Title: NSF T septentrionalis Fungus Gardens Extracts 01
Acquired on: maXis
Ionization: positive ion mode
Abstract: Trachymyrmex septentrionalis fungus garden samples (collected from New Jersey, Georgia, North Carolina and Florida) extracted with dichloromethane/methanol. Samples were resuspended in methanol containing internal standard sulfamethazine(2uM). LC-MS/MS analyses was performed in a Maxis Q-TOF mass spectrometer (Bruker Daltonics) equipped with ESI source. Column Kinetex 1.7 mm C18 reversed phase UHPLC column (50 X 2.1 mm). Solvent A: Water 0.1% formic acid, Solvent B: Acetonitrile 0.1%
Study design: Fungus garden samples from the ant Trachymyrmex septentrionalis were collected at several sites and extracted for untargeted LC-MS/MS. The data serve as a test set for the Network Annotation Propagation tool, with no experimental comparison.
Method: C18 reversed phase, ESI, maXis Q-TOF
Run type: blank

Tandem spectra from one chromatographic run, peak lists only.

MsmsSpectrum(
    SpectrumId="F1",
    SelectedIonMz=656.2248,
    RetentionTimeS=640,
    mz_array=[237.0792, 238.0797, 239.0772, 311.0971],
    intensity_array=[100, 22, 12, 7]
)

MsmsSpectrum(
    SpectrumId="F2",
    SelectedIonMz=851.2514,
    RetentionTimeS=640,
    mz_array=[223.0634, 225.0446, 285.0099, 299.0598, 300.0711, 304.0235, 355.0680, 356.0690, 357.0654, 359.0379, 371.0966, 415.0340, 429.0826, 430.0910, 503.1130, 706.5059, 807.9955, 809.0031],
    intensity_array=[13, 6, 20, 21, 8, 5, 53, 18, 9, 17, 9, 6, 8, 7, 8, 5, 100, 26]
)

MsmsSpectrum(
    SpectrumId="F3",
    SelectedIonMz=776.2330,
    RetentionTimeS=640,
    mz_array=[223.0653, 227.0417, 281.0501, 285.0074, 297.0833, 299.0627, 341.0191, 355.0708, 356.0695, 357.0727, 359.0287, 360.0284, 371.0983, 373.0774, 416.0171, 429.0893, 437.3379, 693.9990],
    intensity_array=[12, 10, 24, 18, 20, 19, 19, 100, 28, 20, 20, 17, 11, 15, 10, 47, 21, 28]
)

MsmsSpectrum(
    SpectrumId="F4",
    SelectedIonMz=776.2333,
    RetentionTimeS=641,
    mz_array=[225.0404, 248.8564, 255.2157, 285.0125, 299.0642, 300.0629, 341.0287, 355.0716, 356.0731, 357.0735, 358.0602, 359.0276, 360.0298, 361.0206, 417.0459, 429.0887, 494.4986, 693.9968],
    intensity_array=[17, 13, 14, 31, 42, 18, 25, 100, 61, 17, 21, 14, 14, 38, 21, 26, 24, 73]
)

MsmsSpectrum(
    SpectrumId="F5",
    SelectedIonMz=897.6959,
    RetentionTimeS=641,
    mz_array=[209.1181, 221.1317, 261.1767, 283.1714, 587.2602, 597.4864, 598.4863, 605.2228, 617.4532, 619.4584, 620.4901, 689.4413, 702.5837, 827.7396, 894.7101, 894.8829, 895.7269, 897.6916],
    intensity_array=[10, 12, 9, 11, 9, 25, 11, 9, 20, 17, 18, 9, 9, 9, 14, 10, 21, 100]
)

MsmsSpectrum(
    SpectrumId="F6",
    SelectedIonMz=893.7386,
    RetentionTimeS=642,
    mz_array=[173.1369, 359.0230, 538.2270, 572.4697, 577.5208, 595.4681, 596.4779, 597.4885, 598.4909, 600.5191, 602.5358, 603.5477, 618.5330, 705.4938, 754.8966, 785.7682, 890.5646, 891.7252],
    intensity_array=[19, 12, 12, 14, 18, 51, 22, 100, 23, 12, 16, 12, 13, 13, 12, 13, 13, 19]
)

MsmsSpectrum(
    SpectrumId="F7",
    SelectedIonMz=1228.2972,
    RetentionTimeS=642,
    mz_array=[299.0620, 355.0733, 356.0690, 357.0666, 358.0710, 359.0363, 360.0305, 371.0996, 372.0964, 373.1019, 374.1020, 375.0990, 429.0888, 430.0945, 431.0842, 432.0818, 1225.2977, 1226.2986],
    intensity_array=[34, 100, 78, 83, 40, 21, 23, 67, 26, 30, 21, 27, 45, 36, 56, 30, 25, 41]
)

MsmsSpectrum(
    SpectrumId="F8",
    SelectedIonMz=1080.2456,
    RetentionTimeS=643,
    mz_array=[285.0085, 299.0646, 300.0610, 355.0689, 356.0705, 357.0697, 358.0627, 359.0291, 359.0714, 360.0256, 371.0997, 372.1064, 373.1073, 374.1028, 429.0897, 431.0883, 433.0929, 1080.2480],
    intensity_array=[21, 25, 20, 69, 68, 46, 31, 21, 21, 22, 100, 33, 22, 23, 41, 28, 20, 44]
)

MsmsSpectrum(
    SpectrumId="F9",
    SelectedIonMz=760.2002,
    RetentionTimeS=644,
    mz_array=[223.0618, 225.0415, 281.0494, 285.0079, 298.0950, 299.0603, 300.0648, 301.0563, 341.0226, 355.0697, 356.0695, 358.0682, 359.0262, 371.0972, 417.0370, 429.0870, 757.5969, 758.6199],
    intensity_array=[50, 32, 13, 18, 12, 36, 10, 12, 26, 100, 21, 11, 18, 13, 10, 18, 14, 11]
)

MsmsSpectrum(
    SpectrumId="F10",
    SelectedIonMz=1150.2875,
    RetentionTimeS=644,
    mz_array=[299.0637, 355.0706, 356.0714, 357.0482, 359.0299, 371.0985, 372.1032, 415.0366, 416.0380, 417.0335, 429.0891, 430.0887, 431.0796, 445.1183, 475.0003, 489.0478, 505.0854, 563.0753],
    intensity_array=[23, 64, 70, 33, 70, 55, 24, 100, 35, 40, 73, 23, 56, 48, 34, 30, 27, 63]
)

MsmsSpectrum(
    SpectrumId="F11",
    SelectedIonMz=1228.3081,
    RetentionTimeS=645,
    mz_array=[285.0078, 299.0590, 355.0689, 356.0705, 357.0680, 359.0314, 360.0258, 371.0986, 372.1014, 373.0984, 374.1028, 417.0359, 429.0887, 430.0955, 431.0890, 432.0859, 1226.2960, 1228.2925],
    intensity_array=[23, 32, 100, 52, 43, 41, 33, 29, 27, 35, 21, 21, 38, 57, 48, 28, 38, 24]
)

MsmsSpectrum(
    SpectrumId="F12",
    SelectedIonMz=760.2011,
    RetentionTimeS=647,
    mz_array=[223.0643, 224.0632, 225.0444, 227.0226, 266.9985, 281.0509, 285.0096, 299.0622, 300.0580, 341.0211, 355.0691, 356.0701, 357.0679, 359.0280, 371.1001, 372.0988, 373.0874, 429.0869],
    intensity_array=[48, 8, 25, 11, 9, 15, 19, 60, 14, 9, 100, 33, 29, 17, 14, 10, 14, 24]
)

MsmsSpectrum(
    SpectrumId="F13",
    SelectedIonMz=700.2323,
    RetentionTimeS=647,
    mz_array=[223.0653, 225.0422, 266.9991, 281.0508, 285.0105, 286.0122, 299.0626, 300.0642, 341.0150, 355.0704, 356.0696, 357.0715, 359.0286, 360.0288, 361.0281, 371.0992, 373.0787, 429.0892],
    intensity_array=[14, 12, 11, 13, 33, 8, 49, 12, 21, 100, 42, 19, 47, 11, 10, 8, 13, 11]
)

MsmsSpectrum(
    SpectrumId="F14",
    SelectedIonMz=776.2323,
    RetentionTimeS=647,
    mz_array=[225.0431, 239.0965, 266.9980, 299.0595, 341.0167, 355.0691, 356.0703, 357.0717, 359.0319, 360.0291, 371.1108, 400.9858, 415.0398, 416.0407, 417.0356, 475.0038, 476.0125, 693.9874],
    intensity_array=[31, 54, 28, 41, 38, 100, 33, 28, 56, 37, 20, 23, 25, 25, 21, 58, 30, 41]
)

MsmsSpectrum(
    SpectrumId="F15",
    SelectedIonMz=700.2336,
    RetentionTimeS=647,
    mz_array=[223.0630, 225.0428, 266.9975, 281.0515, 285.0087, 299.0614, 300.0619, 301.0591, 341.0176, 355.0693, 356.0708, 357.0688, 359.0286, 360.0276, 361.0263, 371.0989, 373.0803, 429.0905],
    intensity_array=[17, 14, 10, 12, 30, 45, 10, 8, 15, 100, 28, 13, 36, 11, 7, 11, 9, 11]
)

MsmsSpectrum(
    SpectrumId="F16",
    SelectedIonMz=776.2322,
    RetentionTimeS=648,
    mz_array=[221.0807, 223.0666, 225.0412, 239.0925, 267.0114, 285.0116, 299.0615, 355.0679, 359.0273, 371.1057, 400.9827, 415.0329, 430.0822, 437.3382, 460.9736, 474.9981, 475.9996, 693.9871],
    intensity_array=[20, 26, 22, 51, 14, 31, 46, 100, 59, 16, 18, 31, 16, 22, 18, 30, 23, 33]
)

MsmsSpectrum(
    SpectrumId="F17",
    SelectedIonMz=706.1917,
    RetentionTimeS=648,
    mz_array=[223.0618, 224.0656, 225.0472, 285.0081, 287.0051, 299.0650, 300.0623, 301.0599, 343.0192, 355.0706, 356.0692, 357.0679, 358.0658, 359.0284, 359.0650, 360.0249, 361.0237, 706.1939],
    intensity_array=[20, 15, 34, 19, 18, 23, 30, 40, 16, 24, 48, 100, 80, 15, 24, 16, 41, 68]
)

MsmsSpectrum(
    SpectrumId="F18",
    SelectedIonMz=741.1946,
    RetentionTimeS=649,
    mz_array=[227.0328, 239.0958, 267.0062, 281.0546, 286.9995, 299.0612, 300.0830, 327.9604, 344.9763, 356.0775, 359.0271, 360.0247, 415.0363, 416.0359, 429.0875, 485.2638, 569.3789, 570.3868],
    intensity_array=[15, 26, 14, 33, 18, 94, 20, 17, 37, 33, 100, 17, 42, 42, 21, 14, 22, 38]
)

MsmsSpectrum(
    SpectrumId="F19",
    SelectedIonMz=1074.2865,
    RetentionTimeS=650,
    mz_array=[223.0633, 224.0633, 225.0414, 226.0401, 281.0489, 297.0782, 299.0595, 355.0702, 356.0694, 357.0685, 359.0239, 362.9883, 371.1009, 373.0894, 374.0754, 429.0899, 430.0896, 447.1078],
    intensity_array=[30, 16, 20, 12, 16, 12, 24, 100, 20, 25, 18, 12, 62, 21, 18, 47, 18, 12]
)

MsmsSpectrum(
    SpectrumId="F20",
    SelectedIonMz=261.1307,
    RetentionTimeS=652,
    mz_array=[206.1250, 216.1721, 243.2112, 261.1314],
    intensity_array=[7, 9, 8, 100]
)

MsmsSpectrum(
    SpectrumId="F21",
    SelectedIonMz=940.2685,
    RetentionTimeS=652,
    mz_array=[223.0647, 224.0690, 237.0765, 281.0593, 299.0598, 355.0721, 356.0687, 357.0706, 359.0238, 429.0866, 430.0886, 431.0868, 432.0717, 595.1268, 797.6279, 808.6111, 937.7590, 938.7414],
    intensity_array=[53, 17, 52, 23, 66, 100, 56, 25, 39, 43, 18, 18, 19, 18, 20, 24, 33, 45]
)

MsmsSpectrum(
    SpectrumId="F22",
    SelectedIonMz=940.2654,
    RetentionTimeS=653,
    mz_array=[223.0628, 224.0717, 237.0732, 238.0801, 239.0705, 299.0625, 341.0144, 355.0701, 356.0764, 361.0302, 371.1032, 429.0885, 430.0860, 431.0840, 656.4854, 807.6057, 878.7267, 937.7727],
    intensity_array=[20, 20, 50, 18, 19, 58, 14, 100, 34, 26, 22, 38, 17, 26, 14, 48, 14, 23]
)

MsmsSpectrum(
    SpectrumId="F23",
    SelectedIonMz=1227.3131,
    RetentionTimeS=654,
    mz_array=[283.0385, 285.0053, 301.0505, 355.0695, 356.0700, 371.0988, 372.1026, 373.0904, 429.0946, 430.0851, 431.0858, 446.1242, 489.0511, 491.0545, 563.0691, 564.0646, 579.0996, 617.3261],
    intensity_array=[14, 16, 17, 100, 28, 24, 28, 19, 25, 24, 39, 25, 29, 15, 30, 21, 15, 15]
)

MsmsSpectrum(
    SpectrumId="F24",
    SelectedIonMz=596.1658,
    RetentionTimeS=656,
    mz_array=[221.0848, 266.9952, 268.9820, 281.0626, 283.0289, 285.0085, 286.0080, 287.0144, 299.0597, 303.0205, 325.2741, 344.9756, 355.0688, 357.0695, 400.9893, 404.9953, 418.9894, 594.5274],
    intensity_array=[32, 31, 16, 26, 18, 59, 16, 13, 53, 12, 13, 21, 100, 31, 26, 18, 14, 15]
)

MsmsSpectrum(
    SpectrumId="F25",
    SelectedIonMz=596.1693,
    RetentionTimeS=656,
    mz_array=[221.0819, 225.0409, 239.0967, 241.0908, 266.9981, 281.0569, 285.0071, 286.0107, 287.0062, 299.0640, 303.0182, 355.0694, 356.0685, 357.0675, 373.0798, 400.9840, 401.9927, 418.9980],
    intensity_array=[20, 19, 32, 13, 22, 24, 58, 18, 18, 42, 10, 100, 37, 30, 16, 24, 16, 14]
)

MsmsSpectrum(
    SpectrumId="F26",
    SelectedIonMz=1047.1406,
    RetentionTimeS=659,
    mz_array=[475.0090, 489.2939, 524.4204, 574.4841, 589.4989, 629.4062, 656.3786, 759.5417, 915.0411, 929.2263, 929.2950, 930.2323, 931.2138, 932.2365, 933.2095, 934.2277, 934.7862, 935.9826],
    intensity_array=[7, 7, 9, 6, 7, 7, 6, 6, 7, 100, 12, 45, 48, 15, 15, 11, 7, 6]
)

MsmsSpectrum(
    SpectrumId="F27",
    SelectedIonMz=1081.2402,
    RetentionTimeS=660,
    mz_array=[223.0630, 225.0554, 299.0618, 300.0587, 301.0598, 355.0713, 356.0714, 357.0650, 358.0649, 359.0280, 371.1073, 373.0962, 429.0876, 430.0910, 431.0887, 448.1227, 1079.2399, 1081.2428],
    intensity_array=[12, 13, 13, 13, 13, 36, 21, 22, 11, 10, 7, 11, 17, 6, 21, 7, 100, 75]
)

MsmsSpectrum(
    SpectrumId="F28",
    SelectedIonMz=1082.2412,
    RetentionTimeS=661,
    mz_array=[206.1479, 226.0469, 245.2297, 285.0161, 285.0483, 301.0522, 302.0712, 355.0702, 430.0960, 431.0836, 432.0942, 493.0679, 505.0901, 714.0762, 1079.2479, 1079.7864, 1080.2437, 1082.2314],
    intensity_array=[12, 20, 12, 19, 11, 16, 18, 33, 18, 23, 15, 13, 11, 12, 100, 13, 98, 60]
)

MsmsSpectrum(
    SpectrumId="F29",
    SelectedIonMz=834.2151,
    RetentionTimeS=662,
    mz_array=[225.0414, 281.0510, 285.0075, 286.0068, 299.0666, 300.0620, 355.0683, 356.0673, 358.2736, 359.0210, 371.0970, 429.0966, 430.1139, 577.5031, 705.5034, 717.5952, 807.9988, 831.6135],
    intensity_array=[11, 18, 15, 12, 15, 12, 100, 52, 11, 30, 18, 21, 13, 12, 11, 11, 17, 11]
)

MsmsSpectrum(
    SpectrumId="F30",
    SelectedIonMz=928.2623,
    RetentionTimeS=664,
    mz_array=[223.0629, 299.0600, 300.0630, 301.0647, 341.0175, 355.0711, 356.0698, 357.0689, 359.0316, 360.0255, 361.0239, 371.0984, 372.1033, 373.0922, 415.0368, 429.0921, 430.0889, 431.0864],
    intensity_array=[13, 27, 23, 14, 17, 100, 53, 39, 49, 31, 16, 30, 22, 14, 21, 36, 29, 19]
)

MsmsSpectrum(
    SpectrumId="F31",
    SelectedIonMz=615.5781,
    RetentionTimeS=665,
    mz_array=[182.0990, 190.0180, 252.0243, 366.8293, 389.3109, 429.2917, 433.2993, 508.2474, 559.4713, 560.5464, 613.3870, 613.6039, 615.5750],
    intensity_array=[27, 13, 12, 15, 10, 7, 10, 10, 10, 19, 14, 16, 100]
)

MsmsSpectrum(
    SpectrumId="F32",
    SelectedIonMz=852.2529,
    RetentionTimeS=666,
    mz_array=[223.0621, 225.0451, 239.0891, 281.0538, 285.0064, 299.0685, 355.0710, 356.0697, 357.0640, 358.0652, 359.0317, 371.1116, 372.0878, 373.0800, 409.3793, 429.0870, 807.9974, 809.0093],
    intensity_array=[18, 13, 23, 13, 11, 10, 45, 28, 10, 10, 14, 10, 10, 11, 12, 24, 100, 16]
)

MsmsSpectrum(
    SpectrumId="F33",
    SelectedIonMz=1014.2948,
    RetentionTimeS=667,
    mz_array=[223.0596, 224.0601, 237.0798, 238.0743, 281.0533, 285.0135, 299.0621, 300.0592, 355.0662, 356.0629, 357.0606, 359.0268, 360.0343, 371.0928, 372.1008, 429.0789, 430.0857, 445.1204],
    intensity_array=[15, 11, 63, 17, 11, 17, 21, 13, 100, 12, 11, 26, 13, 17, 11, 17, 11, 18]
)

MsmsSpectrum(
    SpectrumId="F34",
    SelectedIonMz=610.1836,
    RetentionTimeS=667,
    mz_array=[221.0840, 239.0938, 240.0961, 266.9993, 268.9780, 281.0504, 285.0091, 286.0127, 299.0614, 300.0593, 301.0612, 355.0695, 356.0704, 357.0669, 373.0803, 400.9850, 415.0356, 418.9962],
    intensity_array=[15, 34, 12, 20, 9, 17, 51, 11, 42, 11, 9, 100, 35, 22, 10, 18, 9, 19]
)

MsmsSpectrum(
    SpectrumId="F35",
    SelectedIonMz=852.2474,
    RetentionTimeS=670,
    mz_array=[191.0595, 266.9927, 267.9954, 279.1606, 285.0095, 299.0601, 308.2922, 342.0109, 355.0688, 357.0659, 359.0207, 360.0308, 371.1029, 429.0767, 632.0731, 808.0015, 809.0044, 810.0018],
    intensity_array=[14, 17, 16, 14, 28, 21, 14, 23, 84, 24, 16, 16, 16, 20, 13, 100, 25, 17]
)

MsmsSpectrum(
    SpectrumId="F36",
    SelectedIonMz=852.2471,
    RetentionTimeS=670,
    mz_array=[225.0805, 299.0666, 330.2490, 335.1894, 355.0701, 357.0650, 359.0246, 430.0938, 454.3482, 517.0225, 664.5412, 685.5576, 795.2194, 807.9960, 809.0056, 809.9996, 818.5070, 849.5723],
    intensity_array=[16, 22, 16, 13, 55, 24, 36, 16, 14, 16, 16, 15, 18, 100, 24, 18, 15, 17]
)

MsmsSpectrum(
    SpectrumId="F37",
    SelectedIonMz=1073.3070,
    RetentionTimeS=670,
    mz_array=[293.0996, 297.2792, 299.0666, 300.0606, 301.0737, 355.0693, 356.0668, 357.0760, 371.1023, 372.0946, 429.1013, 430.0855, 445.1163, 489.0629, 491.0378, 522.9967, 563.0657, 798.0521],
    intensity_array=[21, 18, 84, 27, 20, 100, 62, 35, 80, 24, 22, 33, 25, 17, 28, 19, 24, 17]
)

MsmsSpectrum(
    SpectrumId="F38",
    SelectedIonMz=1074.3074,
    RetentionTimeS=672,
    mz_array=[282.0472, 285.0039, 299.0602, 341.0178, 355.0677, 356.0720, 357.0636, 359.0420, 360.0350, 371.1009, 373.0973, 375.0796, 429.0869, 431.0919, 445.1271, 447.1114, 931.2166, 1007.7939],
    intensity_array=[16, 20, 15, 22, 100, 28, 37, 13, 18, 99, 23, 15, 67, 17, 34, 17, 14, 14]
)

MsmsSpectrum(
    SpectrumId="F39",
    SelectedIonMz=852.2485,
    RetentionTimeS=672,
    mz_array=[237.1591, 238.0820, 266.9996, 285.0092, 299.0598, 355.0691, 356.0664, 359.0284, 359.0605, 360.0349, 369.0334, 372.1010, 400.9709, 415.0318, 431.0985, 771.5422, 807.9927, 809.0110],
    intensity_array=[19, 22, 26, 23, 18, 100, 35, 40, 25, 22, 17, 15, 21, 15, 28, 16, 82, 30]
)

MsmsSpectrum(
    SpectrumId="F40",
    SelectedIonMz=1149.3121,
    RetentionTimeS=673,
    mz_array=[223.0625, 281.0512, 297.0825, 299.0646, 355.0688, 356.0691, 357.0693, 358.0654, 359.0281, 360.0255, 371.0996, 372.1011, 373.0919, 429.0873, 430.0920, 431.0951, 445.1213, 503.1190],
    intensity_array=[24, 10, 21, 32, 100, 25, 14, 10, 25, 14, 86, 44, 27, 59, 29, 13, 30, 15]
)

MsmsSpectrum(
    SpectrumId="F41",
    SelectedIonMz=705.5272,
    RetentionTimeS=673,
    mz_array=[207.0654, 209.1708, 211.0907, 225.0644, 227.1328, 251.2286, 270.2515, 282.0490, 355.0624, 409.3793, 449.2864, 477.3215, 505.3590, 593.3372, 608.5904, 623.4993, 690.7084, 705.5292],
    intensity_array=[10, 10, 8, 8, 9, 8, 10, 9, 12, 8, 17, 12, 19, 8, 8, 9, 8, 100]
)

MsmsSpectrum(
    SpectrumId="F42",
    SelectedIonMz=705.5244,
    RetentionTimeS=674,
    mz_array=[211.1052, 225.0688, 307.2576, 342.0154, 355.0826, 355.1062, 360.0286, 361.0263, 407.3695, 429.1006, 495.4508, 505.3416, 588.5410, 591.4932, 626.0286, 647.4907, 660.3444, 705.5316],
    intensity_array=[19, 14, 13, 21, 19, 12, 21, 14, 15, 16, 22, 13, 11, 15, 11, 16, 14, 100]
)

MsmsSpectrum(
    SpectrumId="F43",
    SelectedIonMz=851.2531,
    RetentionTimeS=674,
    mz_array=[191.1857, 225.0464, 239.0854, 281.0524, 285.0085, 299.0609, 355.0706, 356.0711, 357.0714, 359.0274, 371.0972, 430.0962, 555.4235, 570.2928, 631.5388, 782.8497, 807.9990, 848.7020],
    intensity_array=[13, 19, 14, 13, 16, 35, 100, 18, 20, 13, 11, 19, 10, 10, 10, 11, 81, 11]
)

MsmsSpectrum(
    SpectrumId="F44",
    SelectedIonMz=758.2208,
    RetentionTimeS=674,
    mz_array=[225.0436, 239.0934, 281.0500, 299.0620, 300.0613, 301.0591, 341.0152, 342.0212, 344.9783, 355.0674, 356.0680, 359.0276, 360.0276, 415.0367, 416.0361, 417.0316, 429.0902, 503.1055],
    intensity_array=[31, 33, 41, 100, 18, 16, 26, 16, 14, 38, 12, 72, 25, 46, 24, 24, 25, 15]
)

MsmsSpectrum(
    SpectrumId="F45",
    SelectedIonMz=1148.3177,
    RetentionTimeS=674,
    mz_array=[223.0631, 281.0523, 285.0080, 297.0830, 299.0603, 355.0701, 356.0718, 357.0609, 359.0263, 360.0298, 371.1017, 372.1030, 373.0828, 429.0936, 430.0952, 431.0837, 445.1203, 447.1025],
    intensity_array=[21, 27, 12, 15, 30, 100, 48, 22, 24, 20, 89, 14, 20, 71, 25, 20, 32, 11]
)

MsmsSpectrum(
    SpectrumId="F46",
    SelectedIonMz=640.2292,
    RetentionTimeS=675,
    mz_array=[223.0649, 237.0779, 238.0797, 239.0783, 299.0594, 300.0672, 311.1013, 391.3187],
    intensity_array=[6, 100, 23, 14, 10, 3, 5, 3]
)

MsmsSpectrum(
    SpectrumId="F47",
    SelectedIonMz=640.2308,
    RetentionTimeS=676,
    mz_array=[207.0641, 225.0788, 237.0780, 238.0813, 239.0795, 241.0381, 255.0867, 259.0718, 281.0489, 299.0638, 311.1015, 312.1017, 314.3007, 355.0629, 359.0344, 520.3699, 541.0275, 638.5684],
    intensity_array=[3, 3, 100, 24, 16, 5, 3, 3, 3, 5, 6, 5, 5, 3, 4, 4, 3, 4]
)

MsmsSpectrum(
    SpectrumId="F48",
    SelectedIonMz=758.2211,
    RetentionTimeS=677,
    mz_array=[221.0823, 225.0422, 239.0945, 281.0509, 299.0609, 300.0622, 301.0600, 341.0183, 342.0194, 344.9737, 355.0683, 356.0711, 359.0277, 360.0278, 361.0255, 415.0372, 416.0388, 429.0877],
    intensity_array=[14, 24, 30, 29, 100, 23, 14, 24, 10, 10, 37, 13, 51, 18, 11, 41, 15, 19]
)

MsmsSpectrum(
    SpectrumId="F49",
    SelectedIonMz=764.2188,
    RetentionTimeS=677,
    mz_array=[225.0430, 226.0479, 239.0933, 283.0485, 299.0607, 300.0633, 301.0591, 342.0150, 343.0134, 355.0687, 356.0656, 357.0653, 359.0324, 360.0298, 361.0260, 415.0349, 417.0368, 431.0942],
    intensity_array=[46, 33, 51, 37, 83, 100, 96, 32, 43, 32, 58, 59, 34, 45, 100, 47, 65, 35]
)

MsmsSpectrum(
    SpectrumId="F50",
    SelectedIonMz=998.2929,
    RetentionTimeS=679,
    mz_array=[225.0399, 281.0518, 297.0790, 299.0596, 300.0656, 301.0574, 341.0137, 342.0146, 355.0704, 356.0745, 357.0681, 359.0316, 361.0366, 371.1031, 373.0883, 415.0401, 429.0873, 430.0824],
    intensity_array=[23, 11, 12, 35, 12, 10, 10, 10, 100, 32, 21, 29, 9, 24, 10, 18, 45, 14]
)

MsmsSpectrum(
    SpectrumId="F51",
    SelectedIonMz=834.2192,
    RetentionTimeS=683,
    mz_array=[223.0629, 225.0454, 267.0008, 281.0517, 285.0093, 297.0849, 299.0619, 300.0611, 341.0146, 355.0702, 356.0706, 357.0659, 359.0278, 371.1002, 373.0818, 429.0871, 779.2084, 780.2080],
    intensity_array=[29, 12, 14, 17, 22, 11, 38, 10, 14, 100, 31, 18, 31, 24, 8, 24, 16, 9]
)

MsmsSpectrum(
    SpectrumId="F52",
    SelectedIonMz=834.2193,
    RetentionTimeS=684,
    mz_array=[223.0635, 225.0433, 281.0513, 285.0080, 297.0848, 299.0604, 300.0622, 301.0591, 341.0237, 355.0687, 356.0692, 357.0663, 359.0293, 371.0978, 373.0793, 429.0896, 430.0867, 779.2073],
    intensity_array=[20, 13, 14, 16, 6, 38, 15, 6, 8, 100, 33, 17, 21, 17, 6, 21, 9, 9]
)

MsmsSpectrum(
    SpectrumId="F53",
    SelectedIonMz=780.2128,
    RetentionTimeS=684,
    mz_array=[223.0612, 299.0731, 300.0612, 301.0576, 355.0667, 356.0677, 357.0683, 358.0712, 361.0249, 371.0995, 372.1005, 373.1014, 429.0930, 430.0866, 431.0868, 432.0870, 447.1195, 780.2054],
    intensity_array=[23, 42, 24, 41, 83, 90, 94, 40, 38, 55, 33, 59, 23, 29, 45, 29, 30, 100]
)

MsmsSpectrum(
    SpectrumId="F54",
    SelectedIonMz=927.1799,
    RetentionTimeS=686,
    mz_array=[281.0575, 299.0585, 355.0716, 356.0661, 362.0259, 373.0787, 374.0713, 429.0878, 869.2205, 870.2226, 871.2241, 872.2302, 873.2148, 922.0092, 923.0137, 924.0040],
    intensity_array=[3, 5, 23, 7, 4, 4, 4, 7, 100, 87, 57, 16, 6, 5, 21, 7]
)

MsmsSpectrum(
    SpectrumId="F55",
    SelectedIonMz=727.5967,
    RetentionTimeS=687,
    mz_array=[238.0817, 239.0745, 305.1063, 319.2224, 320.2268, 321.2430, 365.3447, 383.3580, 397.3570, 667.4547, 685.4399, 686.4442, 688.4686, 704.9646, 705.4443, 708.4821, 723.7516, 727.5966],
    intensity_array=[10, 6, 8, 53, 12, 10, 7, 6, 7, 5, 17, 10, 5, 6, 5, 5, 5, 100]
)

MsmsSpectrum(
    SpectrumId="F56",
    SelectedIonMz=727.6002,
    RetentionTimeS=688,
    mz_array=[198.0861, 206.0676, 237.0811, 319.2215, 320.2247, 321.2379, 337.1141, 394.2012, 585.3388, 635.3622, 668.9909, 669.6192, 670.9558, 685.4468, 687.4476, 724.6580, 725.6741, 727.5987],
    intensity_array=[8, 9, 9, 42, 8, 7, 12, 8, 8, 14, 7, 7, 7, 14, 6, 7, 9, 100]
)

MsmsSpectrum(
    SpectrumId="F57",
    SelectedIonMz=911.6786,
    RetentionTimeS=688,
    mz_array=[275.1879, 347.1369, 355.0620, 512.9946, 554.0072, 613.4977, 634.2592, 760.6038, 768.4683, 809.4413, 852.8131, 853.7144, 854.7089, 855.7177, 907.7329, 909.5937, 909.7226, 909.8447],
    intensity_array=[13, 14, 11, 22, 13, 14, 16, 11, 13, 14, 12, 100, 16, 15, 14, 27, 11, 14]
)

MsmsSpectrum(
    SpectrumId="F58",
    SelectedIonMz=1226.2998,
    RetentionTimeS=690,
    mz_array=[298.0843, 299.0612, 355.0657, 356.0746, 357.0548, 358.0459, 359.0374, 371.0978, 372.1057, 415.0464, 431.0801, 432.0729, 445.1220, 489.0575, 490.0483, 505.1071, 563.0747, 653.1346],
    intensity_array=[31, 50, 72, 63, 39, 83, 39, 100, 35, 43, 30, 43, 52, 46, 32, 30, 39, 31]
)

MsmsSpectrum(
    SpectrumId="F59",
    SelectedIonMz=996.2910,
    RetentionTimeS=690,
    mz_array=[224.0608, 239.0918, 299.0584, 326.2632, 355.0729, 359.0311, 371.1003, 415.0316, 429.0876, 430.0804, 461.9617, 534.9662, 608.9894, 668.9470, 878.7413, 981.5328, 992.1649, 993.1943],
    intensity_array=[14, 22, 23, 14, 100, 23, 23, 20, 27, 20, 17, 17, 20, 14, 14, 16, 14, 16]
)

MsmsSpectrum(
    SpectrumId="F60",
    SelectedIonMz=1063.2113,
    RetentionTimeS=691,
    mz_array=[221.0847, 343.0177, 429.0757, 467.0901, 594.9520, 625.0437, 728.9929, 744.9418, 920.7759, 1003.2465, 1004.1148, 1004.2397, 1005.2394, 1006.2421, 1007.2417, 1008.2386, 1009.2123, 1046.0183],
    intensity_array=[3, 3, 4, 3, 4, 3, 4, 3, 3, 100, 5, 68, 90, 42, 27, 10, 3, 4]
)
